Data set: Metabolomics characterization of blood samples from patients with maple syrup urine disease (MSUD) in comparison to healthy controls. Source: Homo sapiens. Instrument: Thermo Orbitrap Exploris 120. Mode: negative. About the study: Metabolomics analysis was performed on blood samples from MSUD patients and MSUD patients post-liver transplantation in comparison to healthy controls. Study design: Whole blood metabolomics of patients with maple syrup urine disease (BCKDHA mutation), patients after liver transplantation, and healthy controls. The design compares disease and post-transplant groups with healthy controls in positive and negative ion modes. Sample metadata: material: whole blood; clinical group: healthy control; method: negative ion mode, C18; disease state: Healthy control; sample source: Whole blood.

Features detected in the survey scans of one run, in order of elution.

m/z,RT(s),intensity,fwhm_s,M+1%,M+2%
893.6812,178,5.6e4,9,-,-
604.3986,178,5.3e4,3,-,-
92.9500,178,1.2e5,7,-,-
763.5761,178,9.8e4,16,-,-
204.9424,178,6.0e4,12,-,-
90.1708,179,3.9e5,2,-,-
857.6105,179,1.0e5,9,-,-
844.5308,179,2.2e5,12,-,-
839.5541,179,1.1e5,7,-,-
869.5379,179,7.7e4,15,-,-
870.6229,179,4.9e5,10,57,16
161.9136,179,2.0e5,6,-,-
762.5289,179,9.4e4,11,-,-
508.3485,179,7.8e4,11,-,-
918.5432,179,7.4e4,9,-,-
551.4684,179,6.3e4,8,-,-
277.1808,179,5.9e4,4,-,-
492.3625,179,1.4e5,30,-,-
204.0176,179,8.3e4,8,-,-
407.3099,179,7.5e4,41,-,-
827.5222,179,6.4e4,2,-,-
927.4705,180,1.0e5,7,63,-
755.4861,180,6.0e4,9,-,-
845.5378,180,1.3e5,6,-,-
552.3517,180,1.2e5,5,-,-
205.0140,180,1.1e5,11,-,-
551.3560,180,9.7e4,3,-,-
849.4879,180,6.7e4,7,-,-
136.8917,180,3.7e5,9,-,-
160.9355,180,3.7e5,9,-,-
856.6071,180,1.8e5,9,-,-
822.6142,180,1.5e5,7,-,-
135.8948,180,1.2e5,9,-,-
910.4541,180,1.2e5,4,54,-
780.5672,180,1.0e5,9,66,-
200.8589,180,7.8e4,6,-,-
132.9002,180,7.8e4,6,-,-
711.4609,180,6.5e4,9,-,-
301.2386,180,5.7e4,6,-,-
293.1395,180,5.4e4,5,-,-
832.5114,181,5.5e5,7,52,-
90.1708,181,5.5e5,6,-,-
479.3744,181,1.3e5,4,46,-
685.4449,181,1.2e5,8,-,-
313.1646,181,1.2e5,9,-,-
850.6340,181,5.8e4,8,-,-
621.4577,181,5.7e4,4,-,-
877.6004,181,6.1e5,10,-,-
752.5502,181,4.3e5,13,-,-
926.4698,181,1.1e5,6,-,-
848.4852,181,1.1e5,7,-,-
202.6342,181,7.5e4,7,-,-
161.9357,181,6.4e4,8,-,-
811.5131,181,1.8e5,3,-,-
815.6282,181,1.6e5,11,-,-
116.9208,181,7.6e4,6,-,-
725.6052,181,7.4e4,8,-,-
708.6148,181,5.2e4,2,-,-
550.3363,182,1.3e5,4,-,-
577.4841,182,1.2e5,9,-,-
753.5527,182,8.8e4,9,-,-
341.1962,182,8.8e4,14,-,-
96.0203,182,8.0e4,33,-,-
723.4970,182,7.1e4,7,-,-
862.5811,182,3.5e5,9,61,-
858.5867,182,2.1e5,7,45,-
878.6039,182,2.0e5,9,-,-
90.2823,182,1.0e5,7,-,-
549.3403,182,6.9e4,3,-,-
507.3813,182,6.5e4,16,-,-
312.1721,182,4.5e5,16,-,-
506.3288,182,3.2e5,3,-,-
489.3391,182,2.3e5,3,36,-
505.3327,182,2.0e5,16,-,-
102.9320,182,1.5e5,7,-,-
844.5710,182,1.3e5,6,-,-
283.2605,182,1.1e5,2,-,-
502.3588,182,1.1e5,3,-,-
327.1804,182,1.1e5,11,-,-
311.2229,182,6.8e4,22,-,-
488.3431,182,6.4e4,4,-,-
917.5958,182,6.1e4,4,-,-
756.5191,182,5.8e5,7,49,-
819.6389,182,5.1e5,45,59,-
818.5550,182,4.5e5,4,-,-
499.2524,182,2.6e5,3,39,-
856.5712,182,1.9e5,13,51,-
128.9497,182,1.8e5,11,-,-
83.3943,182,1.6e5,11,-,-
265.1480,182,1.3e5,10,-,-
850.5234,182,1.2e5,5,58,-
722.6306,182,1.2e5,5,-,-
479.3204,182,1.1e5,2,-,-
543.2590,182,9.9e4,4,-,-
479.3105,182,7.7e4,3,-,-
83.5058,182,7.1e4,11,-,-
779.5962,182,6.8e4,19,-,-
801.6130,182,6.5e4,10,-,-
515.3896,182,6.1e4,13,-,-
171.0298,182,5.6e4,11,-,-
578.4872,182,5.5e4,3,-,-
791.5640,183,4.0e5,7,-,-
503.3548,183,4.0e5,4,40,-
326.1878,183,3.9e5,16,13,-
822.5296,183,1.3e5,8,-,-
152.9863,183,7.9e4,10,-,-
507.3328,183,1.1e5,3,-,-
806.6258,183,1.0e5,11,-,-
459.3481,183,7.5e4,7,-,-
477.3587,183,2.3e5,11,35,-
133.9917,183,1.9e5,11,-,-
397.3324,183,1.6e5,4,-,-
810.4987,183,9.8e4,4,-,-
173.1183,183,7.0e4,20,-,-
463.3433,183,6.7e4,10,-,-
173.0819,183,6.4e4,36,-,-
849.5145,183,5.8e4,2,-,-
877.5451,183,5.7e4,2,-,-
774.5276,184,4.5e5,9,-,-
776.5425,184,2.3e5,5,-,-
854.5558,184,7.2e4,4,-,-
899.5290,184,6.2e4,4,-,-
128.9604,184,5.4e4,17,-,-
758.5256,184,1.1e5,5,-,-
768.5189,184,9.5e4,11,-,-
901.5438,184,8.6e4,6,-,-
759.6166,184,7.1e4,6,-,-
870.5503,184,2.2e5,11,52,-
709.5263,184,8.6e4,9,67,-
415.3219,184,8.0e4,4,-,-
848.5083,184,7.7e4,4,-,-
901.6000,184,6.7e4,14,-,-
730.5034,184,4.9e5,6,-,-
780.5187,184,3.7e5,12,-,-
90.7312,184,3.6e5,2,-,-
752.4878,184,1.7e5,5,-,-
758.4982,184,1.0e5,9,-,-
777.5461,184,9.6e4,9,-,-
823.5319,184,7.0e4,25,-,-
157.1234,184,6.8e4,30,-,-
779.5066,184,6.1e4,6,-,-
887.6494,184,6.0e4,6,-,-
764.5446,185,2.7e5,6,44,-
817.5413,185,1.7e5,11,-,-
886.5799,185,5.4e4,6,-,-
875.5851,185,1.7e5,9,-,-
621.4740,185,7.2e4,4,-,-
425.3638,185,6.4e4,8,-,-
764.5799,185,5.7e4,14,-,-
463.3282,185,5.8e5,61,30,-
506.3783,185,3.8e5,51,-,-
731.5063,185,2.4e5,7,22,-
778.5033,185,1.1e5,11,-,-
417.2108,185,8.1e4,11,-,-
775.5966,185,1.3e5,9,-,-
683.5102,185,9.3e4,10,-,-
753.4908,185,6.6e4,5,-,-
280.2364,185,5.7e4,7,-,-
90.8427,186,3.4e5,2,-,-
769.5220,186,5.3e4,10,-,-
789.6128,186,3.7e5,15,45,-
489.3755,186,2.2e5,8,-,-
781.5225,186,1.8e5,10,-,-
902.6683,186,1.1e5,6,-,-
211.1340,186,6.1e4,43,-,-
88.7259,186,5.4e4,9,-,-
174.9547,186,5.2e4,7,-,-
824.5447,186,7.4e5,8,51,-
677.5363,186,2.3e5,10,45,-
775.5304,186,2.1e5,9,-,-
759.5007,186,8.2e4,6,-,-
488.3795,186,7.1e4,7,-,-
900.5367,186,6.1e4,8,-,-
763.5113,186,5.5e4,6,-,-
337.3114,186,5.1e5,5,26,-
663.5208,186,9.2e4,4,-,-
826.5237,187,5.4e5,5,54,15
901.6649,187,1.8e5,6,-,-
768.5543,187,1.6e5,10,-,-
445.3689,187,7.5e4,5,-,-
68.0016,187,6.2e4,7,-,-
462.3673,187,6.2e4,8,-,-
698.4770,187,5.2e4,2,-,-
898.5792,187,3.8e5,11,-,-
363.3269,187,1.2e5,4,-,-
651.5209,187,1.1e5,9,-,-
90.8427,188,5.7e5,4,-,-
824.5082,188,4.7e5,4,52,-
89.1739,188,3.5e5,8,-,-
874.5814,188,3.3e5,8,-,-
862.5532,188,2.4e5,9,42,-
810.5672,188,1.1e5,2,-,-
90.9542,188,1.0e5,8,-,-
521.3851,188,5.4e4,5,-,-
341.1090,188,5.2e4,2,-,-
89.2854,188,1.3e5,8,-,-
689.4764,188,1.1e5,10,-,-
817.6300,188,7.8e4,11,-,-
851.6003,188,7.5e4,2,-,-
889.5092,188,6.4e4,6,-,-
820.5526,188,2.6e5,11,-,-
892.6809,188,1.3e5,36,-,-
806.5341,188,9.9e4,10,66,-
850.5974,188,8.5e4,8,-,-
914.5525,188,8.3e4,8,-,-
769.5583,188,8.1e4,14,-,-
846.5856,188,7.8e4,1,-,-
490.3792,188,6.9e4,10,-,-
475.3601,188,6.3e4,6,-,-
112.9993,188,6.2e4,16,-,-
652.5240,188,6.2e4,7,-,-
784.5413,188,6.1e4,4,-,-
283.2540,188,5.4e4,5,-,-
754.5030,188,7.4e5,11,46,-
861.5492,188,4.9e5,8,-,-
619.4617,188,3.4e5,26,-,-
800.5083,188,1.6e5,3,-,-
793.5350,188,1.2e5,9,-,-
934.7282,188,9.9e4,13,-,-
825.5844,189,2.1e5,8,-,-
888.5067,189,8.7e4,12,-,-
204.1459,189,7.3e4,8,-,-
690.4797,189,6.0e4,7,-,-
773.5153,189,5.2e4,4,-,-
819.5509,189,5.5e5,11,-,-
884.5636,189,2.3e5,11,-,-
187.0976,189,1.8e5,5,-,-
293.1757,189,1.1e5,18,-,-
794.5325,189,1.0e5,12,57,-
507.3709,189,8.9e4,25,-,-
227.0148,189,7.5e4,13,-,-
493.3360,189,7.5e4,4,-,-
816.5374,189,4.8e5,10,-,-
688.4923,189,2.4e5,9,45,-
792.5312,189,2.3e5,6,-,-
687.4612,189,1.1e5,4,-,-
168.9894,189,9.0e4,31,-,-
112.0516,189,8.2e4,11,-,-
204.0855,189,6.1e4,18,-,-
824.5811,189,3.8e5,8,-,-
562.3880,189,1.2e5,4,-,-
821.5557,189,7.8e4,11,-,-
220.9602,189,5.2e4,6,-,-
891.6788,190,2.0e5,48,-,-
461.3638,190,1.9e5,7,-,-
571.3797,190,5.3e4,6,-,-
849.6311,190,1.1e5,27,-,-
899.6492,190,7.0e4,5,68,-
840.6114,190,6.0e4,10,-,-
742.5031,190,1.7e5,8,58,-
620.4644,190,1.6e5,20,-,-
351.2906,190,6.2e4,4,-,-
673.5606,190,5.5e4,6,-,-
158.9391,191,5.5e5,3,-,-
120.0316,191,5.4e5,102,-,-
810.5655,191,1.3e5,6,-,-
149.0343,191,5.6e4,7,-,-
477.3586,191,2.5e5,4,25,-
672.5575,191,1.1e5,8,-,-
855.6310,191,8.5e4,9,-,-
935.7284,191,5.7e4,7,-,-
728.4873,191,4.1e5,11,52,-
899.5827,191,2.1e5,8,-,-
82.2808,191,1.7e5,8,-,-
559.4733,191,1.0e5,10,-,-
762.5073,191,6.5e4,10,-,-
847.5889,191,5.7e4,5,-,-
255.2416,191,5.3e4,2,-,-
577.4147,192,7.2e4,15,-,-
82.3923,192,6.3e4,8,-,-
826.5875,192,6.1e4,7,-,-
726.5079,192,5.6e4,4,-,-
605.4460,192,9.4e4,32,-,-
582.5103,192,7.3e4,8,-,-
761.5173,192,2.3e5,9,-,-
802.5981,192,1.5e5,11,53,-
736.4922,192,1.4e5,4,55,-
854.6277,192,1.4e5,9,-,-
507.3814,192,5.4e4,6,-,-
885.5685,192,8.4e4,11,-,-
185.1183,193,5.6e4,8,-,-
439.3793,193,1.1e5,5,-,-
784.4771,193,9.1e4,4,-,-
277.1809,193,5.5e4,12,-,-
774.5452,193,5.6e5,11,-,-
760.5131,193,4.3e5,9,-,-
716.5216,193,3.6e5,4,-,-
79.3902,193,1.7e5,8,-,-
933.7255,193,1.3e5,26,-,-
536.3570,193,9.5e4,1,-,-
788.5809,193,5.4e4,8,-,-
383.3531,193,5.3e4,6,-,-
777.5923,194,3.8e5,44,-,-
79.5017,194,6.1e4,8,-,-
893.6808,194,7.7e4,21,-,-
474.3624,194,7.5e4,5,-,-
771.5377,194,6.9e4,15,-,-
902.6113,194,6.4e4,11,-,-
801.5112,194,6.1e4,12,-,-
68.0016,194,5.8e4,17,-,-
173.1183,195,5.9e4,22,-,-
187.1340,195,5.6e4,22,-,-
830.5316,195,1.0e5,6,-,-
846.5679,195,5.4e4,4,-,-
924.5947,195,9.0e4,8,-,-
713.4766,195,8.4e4,10,-,-
829.5798,195,6.2e5,10,-,-
854.5917,195,2.0e5,10,58,-
93.6219,195,1.4e5,8,-,-
479.3745,195,1.0e5,5,-,-
85.0295,195,7.0e4,29,-,-
93.7334,195,6.4e4,8,-,-
723.4973,196,3.1e5,7,42,-
888.5688,196,1.7e5,8,-,-
804.5171,196,1.2e5,8,66,-
910.5793,196,7.8e4,3,-,-
255.2414,196,5.4e4,3,-,-
213.1496,196,5.2e4,11,-,-
166.9937,196,3.2e5,118,-,-
896.6385,196,6.6e4,5,-,-
831.5348,196,6.2e4,4,-,-
740.5877,196,6.6e4,6,-,-
736.6101,196,3.5e5,6,45,17
80.2796,196,3.3e5,7,-,-
775.5486,196,3.0e5,11,-,-
887.5652,196,2.9e5,8,-,-
83.1703,196,2.5e5,9,-,-
845.5671,196,1.3e5,9,-,-
821.6424,196,1.3e5,31,-,-
708.4822,196,1.2e5,3,42,-
651.4480,196,6.4e4,3,-,-
889.5711,196,5.9e4,6,-,-
770.5343,197,1.3e5,13,-,-
80.3911,197,1.2e5,7,-,-
83.2818,197,1.0e5,9,-,-
809.5145,197,5.7e4,2,-,-
822.4383,197,5.3e4,5,-,-
171.1391,197,5.2e4,7,-,-
850.6337,197,7.3e4,17,-,-
785.5089,197,6.3e4,10,-,-
87.3926,197,7.5e4,8,-,-
839.5557,197,6.4e4,5,-,-
878.5914,198,1.6e5,6,-,-
778.5745,198,9.2e4,6,44,-
773.5341,198,7.6e4,8,-,-
739.5847,198,1.5e5,8,-,-
820.5727,198,1.3e5,5,68,-
808.5124,198,8.0e4,8,-,-
557.4576,198,5.3e4,5,-,-
84.6206,198,3.9e5,2,-,-
773.5815,198,2.9e5,9,46,-
832.6071,198,1.8e5,11,53,-
858.5265,198,5.4e4,5,-,-
834.5870,199,6.8e5,6,45,14
892.6073,199,4.4e5,8,-,-
702.5157,199,8.6e4,8,-,-
143.0212,199,5.6e4,4,-,-
173.0455,199,6.1e4,44,-,-
288.9943,199,5.5e4,16,-,-
185.1183,199,5.2e4,22,-,-
759.5378,199,2.6e5,12,-,-
351.3269,199,9.1e4,11,-,-
411.3480,199,5.6e4,18,-,-
893.6106,199,2.8e5,8,-,-
744.5189,199,1.1e5,7,-,-
852.5395,200,7.5e4,7,44,-
758.5345,200,5.2e5,15,-,-
808.5501,200,2.0e5,12,56,-
701.5126,200,1.9e5,11,-,-
521.3850,200,1.0e5,4,36,-
688.5465,200,7.5e4,7,-,-
173.9548,200,5.2e4,2,-,-
764.5563,200,5.5e5,13,45,-
83.0633,200,1.5e5,9,-,-
859.5587,200,7.7e4,9,-,-
879.5951,200,7.6e4,9,-,-
726.5447,201,4.7e5,18,-,-
156.9909,201,3.7e5,67,-,-
734.5255,201,1.4e5,5,-,-
833.5133,201,1.1e5,16,-,-
712.4923,201,6.4e4,11,-,-
461.3337,201,6.4e4,29,-,-
84.6206,201,6.4e5,8,-,-
84.7321,201,2.8e5,8,-,-
757.5220,201,2.4e5,14,-,-
853.6157,201,2.4e5,8,-,-
818.5552,201,2.1e5,12,-,-
83.1748,201,6.3e4,8,-,-
754.5670,201,5.9e4,8,-,-
659.5133,201,5.5e4,7,-,-
731.5346,201,2.0e5,5,-,-
259.9994,201,2.0e5,82,-,-
705.5190,201,1.8e5,4,55,-
734.5944,201,9.3e4,4,-,-
839.6004,201,7.7e4,9,-,-
84.8436,201,5.2e4,6,-,-
120.0316,201,4.6e5,42,-,-
894.6148,201,9.8e4,8,-,-
717.5186,201,9.8e4,5,-,-
750.5752,201,7.3e4,7,-,-
